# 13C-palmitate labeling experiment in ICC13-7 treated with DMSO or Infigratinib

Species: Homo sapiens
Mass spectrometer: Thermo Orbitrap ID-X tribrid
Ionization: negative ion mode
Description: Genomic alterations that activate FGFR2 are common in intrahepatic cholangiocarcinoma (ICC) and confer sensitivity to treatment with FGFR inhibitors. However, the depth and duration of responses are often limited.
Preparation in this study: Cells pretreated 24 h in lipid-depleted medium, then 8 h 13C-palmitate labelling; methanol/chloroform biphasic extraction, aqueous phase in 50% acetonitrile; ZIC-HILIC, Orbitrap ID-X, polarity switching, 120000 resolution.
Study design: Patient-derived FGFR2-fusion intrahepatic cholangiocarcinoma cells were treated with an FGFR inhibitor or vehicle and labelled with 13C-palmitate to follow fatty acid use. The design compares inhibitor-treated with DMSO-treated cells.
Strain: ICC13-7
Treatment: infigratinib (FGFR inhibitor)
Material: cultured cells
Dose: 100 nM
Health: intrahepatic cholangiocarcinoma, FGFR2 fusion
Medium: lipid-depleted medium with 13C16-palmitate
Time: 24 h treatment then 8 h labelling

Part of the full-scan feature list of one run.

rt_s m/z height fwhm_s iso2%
92 325.177 5.6e5 10 -
92 135.945 4.0e5 10 -
92 160.936 2.0e5 6 -
92 161.916 9.0e4 8 -
95 637.360 6.8e5 13 -
95 311.156 5.8e5 16 -
95 81.297 5.3e5 13 -
95 81.296 5.2e5 16 -
95 202.082 4.8e5 13 -
95 387.185 3.9e5 8 -
95 137.892 1.9e5 9 -
95 176.047 1.6e5 8 -
95 116.930 1.4e5 8 -
95 163.916 1.4e5 8 -
95 102.057 1.3e5 8 -
97 623.344 1.5e6 13 -
97 339.163 1.5e6 13 -
97 77.793 1.4e6 16 -
97 77.792 1.3e6 16 -
97 249.150 1.2e6 13 -
97 74.289 1.0e6 13 -
97 74.288 7.9e5 13 -
97 373.169 6.4e5 16 -
97 183.012 6.1e5 13 -
97 337.184 5.7e5 13 -
97 78.043 3.2e5 13 -
100 269.122 1.5e6 11 -
100 321.153 1.4e6 16 -
100 609.329 1.3e6 13 -
100 303.106 1.3e6 13 -
100 305.122 1.1e6 13 -
100 291.106 1.1e6 10 -
100 319.137 6.1e5 13 -
100 317.122 4.4e5 16 -
100 339.127 3.5e5 13 -
100 195.139 3.1e5 8 -
100 315.106 3.0e5 13 -
100 117.929 1.9e5 8 -
100 128.036 1.7e5 8 -
100 183.139 1.6e5 8 -
